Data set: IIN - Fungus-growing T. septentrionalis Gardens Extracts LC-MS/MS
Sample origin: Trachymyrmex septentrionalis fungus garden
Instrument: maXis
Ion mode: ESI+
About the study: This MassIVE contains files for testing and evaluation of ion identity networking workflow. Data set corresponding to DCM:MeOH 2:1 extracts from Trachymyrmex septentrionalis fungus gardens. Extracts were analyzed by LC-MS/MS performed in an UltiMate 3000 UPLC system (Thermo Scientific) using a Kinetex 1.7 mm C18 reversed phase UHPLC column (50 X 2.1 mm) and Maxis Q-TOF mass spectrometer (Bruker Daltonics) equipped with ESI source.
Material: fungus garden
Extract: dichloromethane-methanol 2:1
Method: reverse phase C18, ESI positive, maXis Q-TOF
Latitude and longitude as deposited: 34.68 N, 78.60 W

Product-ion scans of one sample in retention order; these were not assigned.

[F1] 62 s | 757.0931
Product m/z, norm. int.
136.0661, 145
137.0767, 134
251.0561, 99
390.1112, 134
454.9836, 132
473.0504, 97
575.0182, 128
582.0353, 109
622.0202, 134
624.0826, 115
644.0189, 999
645.0168, 326
659.9633, 95
719.9653, 112

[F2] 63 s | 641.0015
Product m/z, norm. int.
290.9324, 98
295.8791, 92
309.9829, 107
311.0011, 100
381.0065, 203
395.7240, 111
520.9733, 137
537.9866, 161
563.0089, 98
602.0251, 999
602.9860, 120
603.0344, 141
603.0750, 154
641.0087, 184

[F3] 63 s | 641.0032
Product m/z, norm. int.
309.9836, 120
325.2240, 80
333.9483, 114
472.8776, 105
490.7356, 143
522.0301, 83
524.1475, 90
538.0013, 91
563.0113, 76
602.0258, 999
602.1877, 117
603.0118, 245
604.0329, 165
641.0082, 211

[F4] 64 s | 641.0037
Product m/z, norm. int.
387.2461, 88
434.9108, 83
436.9750, 74
455.9997, 145
459.8654, 68
486.7426, 65
523.8740, 95
540.0096, 46
582.0066, 96
583.0320, 57
602.0195, 999
602.0826, 67
603.0341, 181
637.9651, 54

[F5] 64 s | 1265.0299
Product m/z, norm. int.
515.7834, 98
533.9775, 105
557.7742, 89
629.6722, 119
644.0193, 999
645.0027, 103
645.0425, 96
645.9731, 134
646.0054, 100
713.7367, 109
823.4083, 90
946.5359, 72
1125.8326, 79
1179.7343, 72

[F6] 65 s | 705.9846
Product m/z, norm. int.
172.9234, 215
406.8695, 123
426.7558, 115
457.2123, 115
540.0040, 129
599.9073, 123
602.0316, 999
603.0283, 267
644.0073, 540
645.0079, 291
678.0040, 123
685.9731, 241
687.9817, 120
705.9824, 773

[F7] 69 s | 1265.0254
Product m/z, norm. int.
337.1182, 119
458.8852, 89
509.6851, 86
522.9622, 89
581.7111, 113
644.0116, 999
645.0198, 192
645.6438, 131
646.0134, 105
908.5389, 84
962.9011, 131
971.2477, 97
1129.6367, 102
1171.1663, 74

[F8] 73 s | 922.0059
Product m/z, norm. int.
204.9213, 103
271.9815, 69
276.9984, 107
298.1809, 101
545.9366, 71
644.0436, 156
727.8541, 80
752.4969, 95
766.6826, 89
771.6279, 74
855.5214, 75
859.8553, 80
865.0146, 99
922.0060, 999

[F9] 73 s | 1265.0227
Product m/z, norm. int.
468.8680, 64
558.7037, 72
573.7411, 59
579.9166, 81
608.7850, 75
643.7273, 59
644.0136, 999
645.0125, 168
645.0587, 103
689.0491, 67
700.8131, 118
1061.8013, 64
1085.3694, 71
1168.8287, 57

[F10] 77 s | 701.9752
Product m/z, norm. int.
519.9853, 82
537.2316, 102
562.0122, 57
565.8559, 50
602.0172, 175
611.9855, 54
644.0121, 999
646.0289, 63
659.9731, 114
677.9849, 71
680.0228, 61
685.9386, 62

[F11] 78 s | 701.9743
Product m/z, norm. int.
220.9348, 91
316.7481, 128
370.7440, 131
494.7322, 91
499.9875, 81
539.9974, 106
596.2371, 81
602.0154, 203
644.0073, 999
644.1393, 93
645.0136, 95
685.9731, 123
692.9587, 65
700.3079, 87

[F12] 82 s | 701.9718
Product m/z, norm. int.
270.9700, 195
423.1504, 78
516.7857, 137
538.0226, 76
581.9996, 168
583.0298, 113
593.8754, 70
602.0289, 453
642.0286, 53
644.0151, 999
644.0674, 121
644.9993, 281
697.9348, 74
700.2892, 90

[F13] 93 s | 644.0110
Product m/z, norm. int.
256.9194, 132
300.9749, 195
330.9562, 125
331.0132, 120
455.9775, 127
491.9577, 116
538.0134, 172
582.0103, 150
582.0464, 113
602.0318, 552
603.0181, 207
604.0220, 114
624.0068, 109
644.0104, 999

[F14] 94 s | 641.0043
Product m/z, norm. int.
250.8078, 110
310.9818, 107
318.9931, 143
473.8229, 121
478.1527, 117
540.0120, 124
540.8125, 100
582.0146, 178
601.9447, 138
602.0253, 999
602.1353, 93
602.7869, 133
603.0356, 185
622.0257, 111

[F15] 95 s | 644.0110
Product m/z, norm. int.
289.9918, 159
320.9836, 155
387.9739, 170
461.0143, 137
468.9413, 148
477.9918, 116
557.9423, 125
562.0244, 247
582.0237, 120
599.9471, 122
602.0189, 756
617.9576, 122
641.0083, 131
644.0072, 999

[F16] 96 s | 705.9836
Product m/z, norm. int.
272.9649, 117
333.9411, 144
435.9808, 120
517.9938, 135
602.0221, 999
603.0106, 115
605.8494, 135
622.0244, 131
644.0148, 791
645.0134, 213
665.9544, 159
668.2573, 122
686.0414, 154
705.9902, 410

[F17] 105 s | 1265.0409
Product m/z, norm. int.
272.9213, 90
330.7704, 64
470.9258, 85
609.8278, 91
616.6002, 64
622.1102, 138
644.0131, 999
645.0073, 83
645.0369, 65
665.0436, 56
854.9705, 86
969.6623, 89
1127.7251, 67
1143.8403, 101

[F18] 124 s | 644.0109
Product m/z, norm. int.
127.9492, 60
206.9690, 58
335.9532, 73
368.9117, 76
376.9675, 93
518.0223, 119
540.0132, 117
552.5698, 59
553.9682, 50
602.0275, 376
603.0103, 53
639.9738, 110
640.9603, 63
644.0109, 999

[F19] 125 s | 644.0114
Product m/z, norm. int.
267.9417, 117
309.9576, 114
440.0103, 79
456.7037, 90
538.0071, 82
540.0109, 83
582.0056, 129
601.1068, 143
602.0254, 525
618.9977, 87
636.8395, 94
639.9536, 84
641.6895, 80
644.0129, 999

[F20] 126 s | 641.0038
Product m/z, norm. int.
315.8245, 67
331.9641, 60
351.9546, 87
384.0153, 83
393.9766, 69
455.9749, 62
538.0267, 61
582.0148, 108
600.0865, 61
601.9417, 72
602.0286, 999
602.8873, 66
603.0369, 151
641.0029, 206

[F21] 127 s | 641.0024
Product m/z, norm. int.
251.1217, 71
423.0403, 72
471.1457, 65
522.9456, 65
538.0098, 75
545.0861, 88
545.8513, 88
582.0247, 82
601.9701, 111
602.0206, 999
619.9622, 75
632.3153, 109
637.9698, 149
640.9937, 193

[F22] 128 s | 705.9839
Product m/z, norm. int.
393.9967, 78
394.0313, 92
440.9265, 108
511.1601, 89
513.9466, 101
602.0114, 366
604.0447, 88
644.0056, 999
645.0408, 122
660.9960, 89
665.9645, 77
685.9475, 103
685.9941, 78
705.9774, 378

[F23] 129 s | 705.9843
Product m/z, norm. int.
248.9772, 177
336.9419, 135
429.9123, 175
474.7994, 217
602.0283, 496
622.0265, 168
639.9573, 162
644.0179, 919
645.0146, 337
650.2310, 130
679.1579, 139
685.9540, 166
685.9892, 206
705.9901, 999

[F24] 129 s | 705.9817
Product m/z, norm. int.
173.0166, 121
190.0362, 109
289.9425, 217
435.9677, 127
520.9860, 113
536.0226, 118
602.0169, 142
603.0306, 187
622.0259, 187
644.0111, 436
645.0228, 102
666.0277, 125
685.9803, 153
705.9808, 999

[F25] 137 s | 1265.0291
Product m/z, norm. int.
510.1961, 90
585.1048, 61
588.6209, 78
594.9350, 75
620.8112, 88
622.0234, 140
644.0038, 999
645.0185, 174
666.7504, 78
765.2073, 92
836.0510, 110
950.5863, 85
1126.8138, 84
1149.7111, 90

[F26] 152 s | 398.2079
Product m/z, norm. int.
133.9752, 96
152.0983, 125
176.1426, 92
249.9722, 113
252.0921, 91
297.9767, 94
327.1321, 91
327.2476, 84
328.1160, 96
329.0093, 106
353.1756, 76
354.0328, 88
367.1718, 86
398.2063, 999

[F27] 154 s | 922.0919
Product m/z, norm. int.
226.0216, 46
300.7523, 38
301.0267, 39
301.0725, 999
302.0724, 173
303.0692, 47
323.0535, 59
337.0389, 52
515.1078, 55
524.1257, 48
711.9457, 42
717.7899, 39
784.7823, 42
886.0345, 40

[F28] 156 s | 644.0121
Product m/z, norm. int.
229.1661, 93
290.9327, 105
301.0826, 84
366.3187, 93
371.9797, 119
518.0145, 198
521.9954, 163
562.0159, 141
582.0151, 109
602.0284, 999
602.1770, 105
603.0293, 404
639.9589, 194
644.0161, 999

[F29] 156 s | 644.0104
Product m/z, norm. int.
166.9301, 145
243.9812, 145
285.9759, 169
359.1353, 181
519.8887, 155
520.0120, 155
537.0145, 213
539.9969, 175
554.7592, 179
582.0102, 165
599.9734, 163
601.9727, 169
602.0377, 999
603.0199, 163

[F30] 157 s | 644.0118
Product m/z, norm. int.
163.0718, 130
168.0038, 117
236.8480, 98
329.0712, 111
350.9454, 110
373.9574, 131
438.1390, 110
582.0201, 198
602.0186, 999
603.0501, 194
604.0261, 98
619.9648, 148
639.9702, 125
644.0089, 770

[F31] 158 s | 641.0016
Product m/z, norm. int.
114.1273, 73
266.8847, 62
266.9255, 66
351.0331, 56
419.0056, 56
425.9864, 67
455.9884, 56
539.0128, 71
540.0047, 104
582.0096, 104
602.0221, 999
602.1227, 63
603.0402, 196
640.9960, 164

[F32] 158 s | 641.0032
Product m/z, norm. int.
310.9861, 62
410.8734, 79
431.3892, 67
455.9829, 70
466.1735, 66
534.5695, 74
540.0031, 101
541.9991, 60
582.0383, 67
582.3199, 88
602.0278, 999
603.0360, 128
622.0273, 100
641.0088, 117

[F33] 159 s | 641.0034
Product m/z, norm. int.
204.9724, 98
310.9681, 104
331.0018, 99
347.3120, 105
447.8290, 116
456.0110, 90
518.0128, 183
532.7599, 95
540.0040, 148
582.0136, 90
591.2200, 102
602.0226, 999
603.0249, 183
641.0079, 259

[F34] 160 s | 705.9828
Product m/z, norm. int.
208.0349, 143
349.9424, 109
383.1102, 110
455.9939, 147
479.9543, 114
602.0304, 457
608.9953, 96
644.0167, 770
644.0643, 100
645.0382, 95
665.9557, 93
667.9778, 141
685.9583, 126
705.9863, 999

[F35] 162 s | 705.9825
Product m/z, norm. int.
113.0629, 213
290.8897, 184
338.9826, 201
462.9021, 154
488.7021, 194
582.0417, 158
602.0195, 418
603.0244, 147
622.0219, 171
644.0221, 999
659.9944, 196
665.9711, 145
685.9861, 137
705.9890, 640

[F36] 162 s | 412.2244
Product m/z, norm. int.
133.0865, 94
159.1125, 108
166.1201, 90
178.0008, 91
189.1604, 69
233.0900, 130
264.9744, 90
313.1341, 83
320.2643, 109
321.2558, 82
355.1525, 69
384.2321, 66
410.1960, 85
412.2232, 999

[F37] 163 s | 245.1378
Product m/z, norm. int.
99.0117, 204
194.0943, 131
197.1275, 103
227.0081, 133
245.1368, 999

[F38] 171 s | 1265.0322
Product m/z, norm. int.
407.3544, 64
452.6690, 56
504.0358, 84
598.0244, 70
622.0347, 96
624.1541, 77
642.8375, 66
643.9026, 56
643.9573, 57
644.0095, 999
645.0096, 178
777.8952, 65
803.1321, 132
1106.2279, 57

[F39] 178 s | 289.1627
Product m/z, norm. int.
115.0093, 161
151.0721, 155
163.0772, 138
165.0921, 150
176.8952, 88
215.0272, 138
289.1636, 999

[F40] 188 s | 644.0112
Product m/z, norm. int.
140.0665, 170
260.0120, 242
324.7294, 188
357.9797, 229
373.9170, 264
373.9680, 195
455.9514, 168
497.1672, 156
517.9987, 254
520.0179, 158
602.0176, 999
603.0332, 311
639.9800, 323
644.0176, 807

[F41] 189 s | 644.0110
Product m/z, norm. int.
114.1212, 97
318.1105, 110
339.9904, 85
393.9592, 124
518.0292, 85
562.0044, 156
582.0185, 175
601.6179, 128
602.0242, 728
603.0258, 184
604.0726, 92
619.9625, 90
639.9708, 235
644.0110, 999

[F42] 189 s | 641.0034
Product m/z, norm. int.
156.9874, 129
279.9788, 93
280.9307, 81
303.2606, 86
319.0009, 87
434.1708, 78
436.0856, 81
455.9902, 156
540.0086, 106
582.0034, 84
602.0237, 999
603.0269, 262
604.2098, 82
622.0480, 133

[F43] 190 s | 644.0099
Product m/z, norm. int.
140.1096, 164
163.0742, 175
233.9678, 156
246.9444, 151
302.2511, 201
423.0886, 137
439.8105, 149
495.2036, 156
540.0302, 173
562.0169, 353
582.0124, 202
602.0173, 999
619.9755, 144
628.1914, 147

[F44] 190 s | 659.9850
Product m/z, norm. int.
248.9776, 116
270.8727, 85
313.1555, 79
393.9677, 139
438.7423, 116
455.9487, 82
501.9874, 79
562.9874, 101
581.9766, 106
582.0287, 106
591.0023, 87
602.0197, 999
603.0179, 221
643.9892, 101

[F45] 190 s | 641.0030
Product m/z, norm. int.
190.0009, 62
309.9554, 60
319.2121, 83
348.3073, 71
394.0073, 92
476.7124, 73
477.9796, 62
540.0054, 74
582.0200, 104
602.0207, 999
603.0287, 241
606.3311, 67
622.0402, 123
641.0065, 171

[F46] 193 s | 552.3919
Product m/z, norm. int.
124.0913, 190
158.1169, 119
199.1937, 111
223.0590, 106
300.2227, 207
356.2624, 135
395.1735, 137
407.1479, 133
409.1927, 133
410.9528, 127
459.3639, 999
460.3580, 332
468.9769, 140
481.1324, 116

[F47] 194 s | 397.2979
Product m/z, norm. int.
115.9611, 231
157.1064, 62
161.1315, 88
193.0900, 87
201.1670, 115
205.8926, 65
215.0168, 75
224.9119, 83
243.0100, 69
295.1954, 68
295.9771, 79
304.2649, 999
305.2677, 192
397.2958, 80

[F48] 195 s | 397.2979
Product m/z, norm. int.
105.0770, 49
115.9591, 57
123.9710, 53
149.1340, 53
177.1694, 60
185.9542, 61
201.1610, 302
220.9036, 90
224.8713, 95
268.9290, 81
304.2616, 999
304.3298, 62
305.2686, 118
337.2130, 73

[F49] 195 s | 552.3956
Product m/z, norm. int.
133.0901, 125
158.1197, 140
189.1620, 125
199.1281, 100
199.1469, 141
200.1297, 84
228.1301, 91
302.9431, 107
326.2152, 94
459.3577, 999
460.3641, 450
460.4010, 95
473.1402, 86
550.2866, 101

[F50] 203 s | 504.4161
Product m/z, norm. int.
114.1311, 999
119.0887, 90
140.1061, 293
143.1547, 98
149.0627, 108
207.0336, 97
212.9657, 100
257.0934, 87
262.1159, 92
273.0373, 96
341.9684, 102
347.2955, 84
459.3548, 172
460.3603, 95

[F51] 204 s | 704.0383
Product m/z, norm. int.
188.0538, 167
354.0199, 126
361.9829, 164
366.8825, 96
367.9098, 89
573.8869, 89
584.7853, 96
602.0362, 237
616.7450, 91
622.0233, 91
639.9823, 103
644.0168, 999
645.0092, 282
685.9836, 116

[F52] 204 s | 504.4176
Product m/z, norm. int.
114.1284, 999
115.1323, 238
131.1526, 141
141.1102, 195
238.9181, 152
263.1285, 197
307.7784, 145
316.0042, 200
344.8197, 138
347.3080, 197
357.0314, 150
359.2375, 158
459.3748, 234
504.4251, 285

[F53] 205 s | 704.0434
Product m/z, norm. int.
205.0272, 211
258.9110, 109
331.1602, 144
380.8835, 153
433.1451, 153
447.1076, 180
562.0213, 179
593.9850, 118
602.0205, 177
644.0178, 999
644.0762, 131
645.0236, 106
677.9979, 148
701.1413, 117

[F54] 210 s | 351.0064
Product m/z, norm. int.
105.0724, 230
114.1293, 999
115.1297, 296
134.1024, 475
148.1178, 193
163.9866, 225
204.0610, 285
219.1744, 207
220.1664, 213
246.1355, 196
304.2720, 250
305.2113, 213
322.2341, 596
331.9820, 291

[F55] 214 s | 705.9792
Product m/z, norm. int.
267.0917, 120
289.0190, 148
330.1452, 145
390.7928, 102
415.0153, 105
425.2000, 138
446.1582, 102
582.7049, 100
599.9616, 109
602.0298, 283
622.0134, 147
644.0113, 999
645.0196, 237
705.9776, 276

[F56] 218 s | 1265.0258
Product m/z, norm. int.
265.1437, 109
409.2487, 92
482.2504, 152
584.0641, 107
622.0199, 130
644.0043, 999
645.0065, 133
645.0394, 149
649.8762, 95
871.6541, 85
876.9257, 88
1061.4523, 95
1081.3921, 116
1156.8217, 93

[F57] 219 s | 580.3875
Product m/z, norm. int.
119.0836, 142
137.0998, 216
143.0945, 135
159.1217, 229
160.0818, 132
168.1042, 213
197.0489, 180
199.1506, 135
217.1564, 133
229.0612, 139
232.9310, 159
415.1619, 132
487.3481, 999
488.3538, 184

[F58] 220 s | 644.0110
Product m/z, norm. int.
230.8586, 116
267.9544, 99
270.9713, 120
307.9935, 105
311.9435, 84
369.2910, 115
408.2085, 116
542.0040, 97
582.0197, 157
599.9722, 84
602.0150, 264
637.9769, 108
639.9637, 113
644.0046, 999

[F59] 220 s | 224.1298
Product m/z, norm. int.
109.0888, 111
109.1045, 126
111.0986, 123
117.0747, 157
150.0834, 66
152.1025, 162
154.0554, 155
190.8593, 50
194.0831, 94
195.0900, 319
196.1128, 68
209.1013, 99
224.1290, 999

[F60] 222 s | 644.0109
Product m/z, norm. int.
212.0661, 189
341.2351, 127
374.0373, 144
413.8057, 119
415.9832, 139
444.9640, 124
488.8976, 134
540.0035, 139
582.0150, 205
601.9608, 198
602.0214, 904
639.9864, 160
640.9678, 201
644.0105, 999

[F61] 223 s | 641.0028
Product m/z, norm. int.
232.1360, 89
250.9190, 83
278.9806, 110
329.1380, 80
414.9460, 72
480.2591, 75
499.1073, 77
538.0157, 74
559.1506, 95
602.0229, 999
602.1332, 83
603.0380, 74
605.2368, 88
638.9775, 72

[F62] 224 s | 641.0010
Product m/z, norm. int.
290.9280, 87
351.9692, 104
432.8628, 97
497.9958, 92
499.9803, 169
539.9998, 96
571.5145, 115
601.9446, 85
602.0226, 999
602.9668, 90
603.0006, 128
622.0469, 126
631.4525, 117
641.0016, 180

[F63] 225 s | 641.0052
Product m/z, norm. int.
208.1005, 58
226.9773, 89
291.9173, 61
300.9860, 71
318.9819, 72
412.9530, 74
510.9813, 61
531.2918, 83
600.6020, 72
602.0230, 999
603.0103, 85
619.9700, 87
622.0410, 84
641.0047, 241

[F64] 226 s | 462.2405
Product m/z, norm. int.
120.9686, 125
140.9786, 79
191.1581, 188
210.0946, 136
243.0393, 101
284.8733, 71
292.1111, 72
293.0028, 90
299.0142, 76
300.1447, 73
306.0388, 86
371.2275, 87
433.2105, 77
462.2387, 999

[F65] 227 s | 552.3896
Product m/z, norm. int.
119.0857, 124
131.0889, 97
166.8617, 138
234.1051, 156
252.1641, 116
256.8448, 100
340.8719, 97
382.0588, 111
418.9248, 109
419.2504, 116
459.3593, 999
460.3595, 544
476.2537, 251
494.2669, 272

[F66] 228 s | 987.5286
Product m/z, norm. int.
326.9815, 67
419.2349, 66
420.2343, 76
476.2686, 195
477.2578, 251
478.2718, 73
494.2636, 999
495.2758, 405
516.2057, 71
622.0275, 82
781.1017, 79
796.3149, 76
912.0284, 70
926.6620, 71

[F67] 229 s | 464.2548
Product m/z, norm. int.
149.1224, 84
191.0266, 81
217.0375, 72
256.0955, 75
323.1461, 64
359.2480, 76
363.1755, 64
385.2311, 66
405.2176, 140
406.2608, 62
421.2231, 66
436.2565, 233
437.2542, 96
464.2545, 999

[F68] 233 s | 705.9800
Product m/z, norm. int.
100.9555, 220
282.7916, 113
408.9228, 135
444.1638, 165
522.7759, 109
536.9194, 182
564.7571, 111
590.7562, 133
601.9806, 126
602.0205, 413
643.9418, 131
644.0126, 999
645.0044, 150
705.9839, 408

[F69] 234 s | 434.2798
Product m/z, norm. int.
152.1401, 129
171.0316, 179
181.0975, 115
191.1562, 94
196.1106, 104
196.1945, 127
217.9539, 118
236.9451, 89
280.9063, 95
291.1915, 90
363.2311, 148
376.2385, 256
416.2548, 145
434.2799, 999

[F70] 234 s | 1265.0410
Product m/z, norm. int.
254.1062, 55
372.8726, 63
561.2125, 76
581.0408, 85
627.8575, 52
628.6556, 69
643.9423, 74
644.0103, 999
645.0165, 371
646.0285, 68
779.8068, 58
931.1671, 87
1101.7555, 60
1171.5723, 82

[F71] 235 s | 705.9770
Product m/z, norm. int.
193.9173, 108
205.1406, 154
248.8126, 115
373.1250, 110
478.0197, 121
502.9198, 115
536.0971, 154
602.0242, 204
602.9984, 162
603.0394, 142
622.0280, 160
644.0086, 999
645.0079, 209
705.9796, 295

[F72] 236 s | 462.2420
Product m/z, norm. int.
184.0719, 89
186.1300, 92
188.1472, 107
229.8589, 106
239.0774, 106
241.1407, 80
252.1049, 105
280.1000, 74
350.0316, 96
389.2201, 67
417.2240, 221
418.2363, 79
445.4630, 65
462.2373, 999

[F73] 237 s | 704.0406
Product m/z, norm. int.
238.9290, 154
263.9161, 110
318.9786, 102
338.1269, 75
399.1765, 99
476.9289, 74
515.0866, 89
542.0643, 74
543.0163, 76
613.9750, 71
631.0760, 77
644.0100, 999
645.0197, 114
655.9824, 90

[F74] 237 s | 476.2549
Product m/z, norm. int.
150.1230, 52
152.1468, 41
164.0961, 73
174.0596, 44
174.1365, 45
179.1179, 47
390.9691, 39
417.2157, 59
419.2344, 112
420.2315, 41
448.2557, 89
450.2892, 62
460.2193, 39
476.2529, 999

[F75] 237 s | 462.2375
Product m/z, norm. int.
174.1191, 87
189.1564, 170
216.1193, 148
244.1025, 127
265.1288, 121
291.1132, 107
304.0147, 119
339.1410, 116
379.2330, 156
417.2363, 126
418.2335, 178
419.2361, 148
436.2644, 95
462.2353, 999

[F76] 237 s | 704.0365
Product m/z, norm. int.
230.8857, 125
348.2129, 129
403.4634, 108
448.8448, 122
484.8169, 113
506.2301, 140
561.0361, 164
602.0463, 239
621.9512, 125
622.0312, 154
627.0215, 170
644.0145, 999
659.9782, 136
685.9750, 184

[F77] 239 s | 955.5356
Product m/z, norm. int.
170.8610, 60
175.9599, 68
419.2463, 56
450.1807, 89
450.2711, 481
451.2723, 118
460.3538, 74
478.2687, 999
479.2724, 340
480.2760, 174
500.2645, 69
587.2323, 72
774.8547, 74
857.7471, 64

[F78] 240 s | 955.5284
Product m/z, norm. int.
111.0844, 183
194.8806, 115
309.8978, 140
337.1020, 94
417.3093, 131
450.2710, 132
451.1387, 105
466.0622, 94
478.2731, 999
479.2719, 114
565.4070, 130
606.5834, 142
660.1946, 124
697.9677, 105

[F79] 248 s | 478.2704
Product m/z, norm. int.
118.8342, 66
147.1070, 88
174.1302, 99
200.8901, 76
214.9157, 67
348.2598, 64
353.1850, 86
399.2157, 65
417.2513, 78
419.2318, 81
450.2725, 87
452.2716, 64
476.2530, 778
478.2687, 999

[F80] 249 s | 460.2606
Product m/z, norm. int.
132.0774, 151
160.1129, 197
174.1315, 227
253.0326, 134
267.1751, 117
296.9161, 154
315.2260, 112
343.1483, 127
346.1987, 109
384.1889, 120
396.2589, 110
401.2224, 188
402.2221, 124
460.2584, 999

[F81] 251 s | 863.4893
Product m/z, norm. int.
303.1570, 999
304.1610, 181
305.1632, 13
321.1695, 320
322.1696, 53

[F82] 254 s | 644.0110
Product m/z, norm. int.
125.9956, 162
244.8583, 139
254.9847, 141
298.8254, 137
322.1649, 189
331.1121, 233
362.7959, 141
370.1334, 156
460.0978, 137
518.0283, 135
582.0429, 179
592.7767, 156
602.0233, 999
644.0188, 835

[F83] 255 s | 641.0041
Product m/z, norm. int.
164.0867, 104
192.0238, 76
198.1124, 70
365.0992, 58
463.2636, 76
539.9994, 107
553.2790, 57
567.9330, 68
582.0087, 103
583.0170, 66
602.0252, 999
603.0361, 164
622.0279, 58
640.9958, 156

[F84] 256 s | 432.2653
Product m/z, norm. int.
150.1345, 35
192.1671, 33
210.9302, 22
212.1183, 52
238.1187, 21
283.8929, 29
292.9553, 21
298.0941, 20
306.1335, 27
307.1787, 25
310.7846, 20
347.9544, 33
388.2468, 28
432.2658, 999

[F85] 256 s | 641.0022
Product m/z, norm. int.
159.1009, 79
292.9972, 135
374.0594, 114
403.1039, 80
478.0288, 87
520.1133, 119
540.0015, 143
552.9000, 135
583.9970, 81
602.0277, 999
603.0189, 112
603.0477, 125
630.9850, 103
641.0068, 410

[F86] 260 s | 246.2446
Product m/z, norm. int.
102.0947, 185
134.1093, 148
152.1079, 67
175.0702, 74
184.2045, 96
189.0434, 85
201.1254, 134
228.2363, 210
229.2370, 104
246.2430, 999

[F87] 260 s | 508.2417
Product m/z, norm. int.
162.1382, 136
163.0998, 197
164.1059, 198
164.1445, 120
200.1071, 124
206.1244, 155
244.0985, 175
389.0145, 124
431.1988, 235
432.1959, 185
433.2045, 152
449.2043, 312
454.2478, 130
508.2409, 999

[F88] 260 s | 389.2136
Product m/z, norm. int.
119.0561, 55
145.0856, 63
150.0280, 63
177.0886, 999
177.1469, 83
178.0732, 63
207.1007, 105
216.1884, 65
225.9602, 72
270.1756, 52
271.9276, 63
283.1580, 87
284.2683, 54
287.1396, 52

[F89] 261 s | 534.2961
Product m/z, norm. int.
149.0616, 35
189.0448, 44
211.2217, 38
214.9142, 49
345.1596, 48
394.1812, 35
409.1772, 46
417.2118, 70
417.2430, 46
476.2508, 999
477.2574, 322
478.2458, 35
518.3079, 36
534.2923, 484

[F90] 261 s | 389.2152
Product m/z, norm. int.
113.9859, 133
172.9471, 83
177.0867, 999
178.0890, 88
208.1029, 83
232.0668, 79
247.9325, 115
254.1350, 107
258.8723, 107
307.2497, 123
310.9860, 92
329.1902, 77
331.1564, 80
364.0201, 84

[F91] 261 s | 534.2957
Product m/z, norm. int.
132.0845, 79
156.0274, 44
174.1218, 50
175.1320, 38
182.1595, 34
232.1313, 35
236.1286, 36
246.9284, 40
327.2098, 35
407.2131, 33
417.2379, 66
476.2562, 999
477.2579, 341
534.2981, 403
